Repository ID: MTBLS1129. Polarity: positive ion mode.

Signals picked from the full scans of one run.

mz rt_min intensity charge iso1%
609.046 4.15 2.5e5 1 40
609.209 4.15 2.2e5 2 48
616.217 4.15 1.7e5 3 110
608.057 4.15 1.3e5 3 150
609.874 4.15 1.3e5 3 69
617.213 4.15 1.3e5 2 40
609.703 4.15 1.1e5 2 82
736.053 4.15 1.0e5 1 56
735.462 4.15 9.5e4 - -
615.386 4.15 9.1e4 - -
736.251 4.15 8.8e4 1 48
726.056 4.15 8.2e4 - -
612.882 4.15 8.0e4 1 37
727.049 4.15 7.9e4 1 47
599.699 4.15 7.4e4 3 62
914.318 4.15 7.3e4 2 71
903.317 4.15 7.2e4 - -
613.546 4.15 7.1e4 1 53
914.569 4.15 7.0e4 - -
735.853 4.15 6.9e4 1 47
736.450 4.15 6.6e4 1 46
606.039 4.15 6.6e4 3 107
610.703 4.15 6.4e4 - -
727.647 4.15 6.2e4 - -
616.381 4.15 2.0e5 3 69
615.559 4.15 1.9e5 3 61
622.895 4.15 1.8e5 3 77
735.062 4.15 1.4e5 - -
735.261 4.15 1.3e5 - -
612.718 4.15 1.0e5 3 73
744.857 4.15 9.6e4 1 44
616.060 4.15 9.4e4 - -
617.377 4.15 9.3e4 - -
745.058 4.15 8.7e4 - -
744.269 4.15 8.2e4 - -
734.862 4.15 6.2e4 - -
623.719 4.16 2.2e5 3 57
615.725 4.16 2.1e5 - -
623.063 4.16 2.0e5 - -
744.067 4.16 1.5e5 - -
623.553 4.16 1.3e5 3 130
743.868 4.16 1.2e5 - -
622.726 4.16 1.1e5 - -
631.392 4.16 1.0e5 2 83
620.052 4.16 8.8e4 3 63
620.224 4.16 8.7e4 - -
744.659 4.16 6.9e4 - -
925.323 4.16 6.8e4 2 69
743.664 4.16 6.8e4 - -
627.392 4.16 6.6e4 3 105
925.573 4.16 6.6e4 - -
630.233 4.16 1.9e5 3 77
631.056 4.16 1.8e5 1 50
752.670 4.16 1.2e5 - -
752.871 4.16 1.2e5 - -
630.892 4.16 1.1e5 3 153
761.676 4.16 1.1e5 - -
630.070 4.16 9.8e4 3 166
631.718 4.16 8.9e4 3 104
753.072 4.16 8.3e4 - -
628.216 4.16 8.1e4 1 59
627.566 4.16 7.9e4 - -
637.401 4.16 7.7e4 - -
753.662 4.16 7.6e4 1 54
753.864 4.16 7.6e4 1 46
634.896 4.16 7.3e4 - -
753.464 4.16 6.8e4 - -
936.580 4.16 6.7e4 - -
635.390 4.16 6.6e4 3 96
620.879 4.16 6.2e4 3 88
936.330 4.16 6.2e4 2 78
638.397 4.17 1.7e5 3 69
637.736 4.17 1.7e5 - -
637.573 4.17 1.6e5 3 67
638.229 4.17 1.1e5 3 136
761.475 4.17 9.7e4 - -
639.225 4.17 9.6e4 - -
634.730 4.17 8.8e4 3 61
638.071 4.17 8.2e4 - -
762.468 4.17 7.4e4 1 39
644.738 4.17 7.3e4 - -
761.878 4.17 7.2e4 - -
762.669 4.17 7.0e4 1 48
642.234 4.17 6.7e4 - -
771.274 4.17 6.6e4 1 44
558.361 4.17 4.8e5 1 25
540.352 4.17 1.6e5 - -
645.078 4.17 1.6e5 - -
645.734 4.17 1.5e5 3 58
652.247 4.17 1.3e5 3 79
644.908 4.17 1.3e5 3 87
716.456 4.17 1.2e5 - -
522.341 4.17 1.2e5 - -
645.568 4.17 1.0e5 3 140
770.482 4.17 8.7e4 - -
770.282 4.17 8.3e4 - -
779.289 4.17 7.7e4 - -
652.083 4.17 7.3e4 3 179
562.352 4.17 6.7e4 - -
653.072 4.18 1.3e5 1 46
660.406 4.18 1.0e5 3 74
652.906 4.18 8.0e4 3 146
568.639 4.18 7.7e4 1 52
779.087 4.18 7.4e4 - -
653.406 4.18 7.1e4 3 97
788.092 4.18 6.6e4 - -
659.586 4.18 1.2e5 3 65
659.751 4.18 1.1e5 - -
667.091 4.18 1.1e5 - -
667.746 4.18 9.6e4 3 61
568.785 4.18 8.4e4 - -
660.241 4.18 8.4e4 3 128
666.921 4.18 8.1e4 3 99
738.436 4.18 7.4e4 1 42
575.076 4.18 7.1e4 - -
568.933 4.18 7.0e4 - -
574.932 4.19 8.5e4 - -
674.259 4.19 8.0e4 3 76
581.219 4.19 7.2e4 1 47
581.361 4.19 6.5e4 - -
580.656 4.19 6.3e4 - -
681.762 4.19 7.1e4 2 73
587.653 4.19 7.0e4 - -
593.943 4.19 6.7e4 - -
587.511 4.19 6.4e4 - -
593.800 4.20 6.8e4 - -
681.598 4.20 6.4e4 3 74
246.244 4.27 1.3e5 - -
435.167 4.27 1.0e5 1 15
738.438 4.34 6.3e4 1 33
716.456 4.37 4.5e5 1 30
558.362 4.37 2.1e5 1 25
261.110 4.39 1.4e5 1 11
196.170 4.45 8.3e4 - -
214.920 4.51 7.8e5 1 4
84.961 4.51 6.5e5 - -
344.879 4.51 1.4e5 - -
158.154 4.66 6.9e4 1 8
274.273 4.91 4.4e5 1 14
214.920 5.01 7.7e5 1 4
84.961 5.01 6.4e5 - -
474.839 5.01 1.7e5 - -
125.987 5.02 1.5e5 - -
242.285 5.13 1.5e5 1 13
387.322 5.35 6.5e4 1 18
459.245 5.45 5.8e5 1 19
475.221 5.45 1.4e5 1 18
413.337 5.50 9.9e4 1 19
214.920 5.51 6.7e5 1 4
84.961 5.51 5.6e5 - -
354.284 5.62 8.7e4 1 14
359.239 5.62 6.3e4 1 15
337.105 5.63 6.3e4 1 16
282.281 5.74 2.3e5 1 15
494.322 5.80 7.1e4 1 21
214.920 6.01 6.8e5 1 4
84.961 6.01 5.5e5 - -
344.879 6.01 1.2e5 - -
520.341 6.02 2.7e5 1 19
544.337 6.02 8.6e4 1 23
496.339 6.17 3.0e5 1 19
269.210 6.27 6.9e4 1 12
313.236 6.27 2.6e5 1 13
708.487 6.28 1.7e5 1 29
454.295 6.29 4.6e5 1 17
664.462 6.30 2.6e5 1 28
496.341 6.32 3.1e6 1 34
518.322 6.32 1.1e6 1 20
267.648 6.32 4.5e5 2 22
496.567 6.32 2.2e5 1 23
580.292 6.32 1.4e5 - -
515.314 6.32 1.1e5 2 52
496.744 6.32 8.5e4 1 28
534.291 6.32 6.7e4 1 19
620.435 6.32 3.9e5 1 26
104.108 6.33 1.0e5 1 4
576.409 6.34 4.8e5 1 22
522.355 6.35 7.4e4 1 18
532.385 6.35 4.1e5 1 22
537.340 6.36 9.1e4 1 24
488.357 6.37 2.7e5 1 20
493.312 6.37 1.6e5 1 21
449.289 6.38 1.8e5 1 20
444.332 6.38 1.3e5 1 18
405.261 6.38 2.2e5 1 16
361.235 6.38 1.4e5 1 15
400.341 6.40 2.9e5 1 18
480.310 6.45 8.0e5 1 19
502.289 6.45 7.1e4 1 18
522.356 6.47 1.4e6 1 23
544.337 6.47 6.8e5 1 22
280.657 6.47 1.0e5 2 26
522.589 6.47 7.2e4 1 6
438.511 6.48 1.5e5 1 19
238.627 6.48 1.1e5 2 21
438.301 6.48 2.6e6 1 21
460.281 6.48 2.0e5 1 16
476.247 6.48 1.2e5 1 15
433.201 6.48 6.9e4 1 15
482.359 6.49 1.3e5 1 20
426.359 6.49 4.6e5 1 20
214.920 6.51 7.0e5 1 4
84.961 6.51 5.8e5 - -
383.206 6.55 1.6e5 1 15
464.315 6.63 1.0e6 1 19
486.293 6.63 7.2e4 1 17
358.368 6.66 1.2e5 1 19
327.252 6.71 3.9e5 1 13
283.223 6.71 1.1e5 1 13
452.313 6.85 9.4e4 1 17
482.323 6.88 1.5e5 1 20
341.306 6.88 9.5e4 1 18
428.373 6.89 1.5e5 1 21
524.372 6.91 1.4e5 1 21
425.215 7.00 8.5e4 1 16
214.920 7.01 6.9e5 - -
84.961 7.01 5.5e5 - -
782.565 7.02 1.2e5 1 37
725.554 7.02 7.1e4 1 31
520.271 7.03 1.3e5 1 17
477.230 7.03 6.2e4 1 17
482.326 7.03 3.2e6 1 27
504.307 7.03 4.8e5 1 18
464.315 7.03 2.9e5 1 20
341.307 7.03 2.2e5 1 17
482.546 7.03 1.8e5 1 25
260.641 7.03 1.4e5 2 23
501.298 7.03 8.5e4 2 44
482.721 7.03 7.6e4 - -
562.324 7.05 7.3e4 1 23
522.319 7.05 7.2e4 2 53
524.372 7.06 3.3e6 1 32
546.353 7.06 1.5e6 1 21
524.602 7.06 1.7e5 1 24
281.662 7.06 1.6e5 2 26
524.785 7.06 7.2e4 1 23
546.590 7.06 6.2e4 1 5
104.106 7.08 8.2e4 1 4
526.314 7.20 1.1e5 1 20
252.643 7.22 6.2e4 2 23
466.328 7.23 2.2e6 1 24
488.311 7.23 2.5e5 1 18
468.341 7.23 1.5e5 1 16
466.549 7.23 1.3e5 1 14
725.554 7.23 8.8e4 1 31
492.344 7.32 7.8e4 - -
367.194 7.46 9.7e4 1 17
329.246 7.47 3.2e5 1 18
84.961 7.51 5.0e5 - -
735.398 7.56 6.2e5 1 37
742.501 7.56 5.1e5 1 37
719.696 7.56 1.8e5 1 29
719.910 7.56 7.0e4 1 22
719.426 7.56 3.2e6 1 57
714.469 7.56 4.3e5 1 37
473.193 7.56 2.9e5 1 20
307.129 7.56 8.7e4 1 12
717.409 7.58 3.2e5 1 34
305.248 7.59 1.1e6 1 16
703.573 7.59 2.0e5 1 28
806.566 7.59 1.2e5 1 39
343.194 7.59 1.0e5 1 17
361.166 7.59 9.8e4 1 20
287.236 7.59 8.9e4 1 16
756.552 7.59 6.2e4 1 34
331.263 7.66 7.7e4 1 20
337.168 7.69 7.9e4 1 16
263.237 7.69 8.8e4 1 16
828.550 7.69 8.2e4 1 40
196.171 7.71 1.7e5 1 11
282.222 7.79 8.1e4 1 17
697.526 7.92 1.1e5 - -
139.987 7.92 9.8e4 - -
675.542 7.94 1.2e5 - -
494.358 7.98 8.2e4 1 21
760.586 8.02 6.1e5 1 33
725.554 8.02 1.4e5 - -
786.600 8.02 1.3e5 1 36
780.551 8.02 9.2e4 - -
406.328 8.03 7.7e4 1 19
338.342 8.03 6.2e4 1 18
810.595 8.09 6.8e4 - -
808.582 8.11 3.7e5 1 38
784.576 8.12 1.1e5 - -
782.567 8.14 8.4e5 1 44
804.549 8.15 4.0e5 1 38
830.566 8.15 2.2e5 1 39
413.266 8.59 2.6e5 1 19
758.567 8.61 1.4e5 - -
732.555 8.66 1.1e5 1 36
338.342 8.75 4.2e5 1 18
553.389 9.56 9.6e4 1 25
429.373 10.21 7.8e4 1 39
196.169 10.48 6.6e4 - -
144.982 10.58 1.5e6 1 4
103.956 10.58 8.8e5 1 1
537.338 10.58 6.6e4 1 23
493.312 10.58 6.4e4 1 21
124.088 10.59 1.7e5 - -
850.556 10.59 9.1e5 1 41
798.541 10.59 3.1e5 1 34
876.569 10.59 3.0e5 1 38
848.542 10.59 1.4e5 1 35
782.565 10.60 3.0e6 1 47
808.582 10.60 1.6e6 1 37
725.554 10.60 1.3e6 1 36
780.551 10.60 7.0e5 1 35
806.564 10.60 2.3e5 1 35
832.578 10.60 2.0e5 1 38
754.539 10.60 1.7e5 1 32
782.851 10.60 1.4e5 1 20
834.590 10.60 1.3e5 - -
141.983 10.60 8.1e4 - -
768.573 10.60 7.6e4 - -
810.596 10.60 6.0e5 1 32
214.918 10.60 1.6e5 - -
760.586 10.61 7.1e6 1 35
786.600 10.61 2.8e6 1 36
703.578 10.61 2.2e6 1 35
758.567 10.61 2.0e6 1 35
732.555 10.61 4.0e5 1 35
399.768 10.61 3.2e5 2 39
760.863 10.61 2.8e5 1 15
371.264 10.61 2.7e5 2 41
478.330 10.61 2.2e5 1 19
734.566 10.61 1.4e5 1 22
731.602 10.61 1.3e5 - -
724.524 10.61 1.3e5 - -
746.587 10.61 1.3e5 1 32
412.776 10.61 1.2e5 2 38
752.555 10.61 1.1e5 - -
813.681 10.61 1.0e5 1 43
504.344 10.61 9.8e4 1 22
398.762 10.61 9.0e4 2 41
750.541 10.61 8.9e4 1 52
703.844 10.61 8.0e4 - -
786.887 10.61 7.8e4 - -
744.573 10.61 7.4e4 - -
761.083 10.61 6.8e4 - -
271.916 10.62 6.8e4 - -
139.987 10.62 2.1e5 - -
137.987 10.63 1.2e5 1 12
96.961 10.63 6.6e4 - -
113.964 10.64 4.4e5 1 3
128.951 10.65 2.3e5 1 3
130.967 10.69 1.9e5 - -
125.987 10.71 1.7e5 - -
154.991 10.84 9.0e4 - -
214.920 11.00 7.3e5 - -
84.961 11.00 6.5e5 - -
141.960 11.01 1.7e5 - -
214.920 11.50 7.3e5 1 4
84.961 11.50 7.2e5 - -
238.887 11.50 7.9e4 - -
298.045 11.50 7.4e4 - -
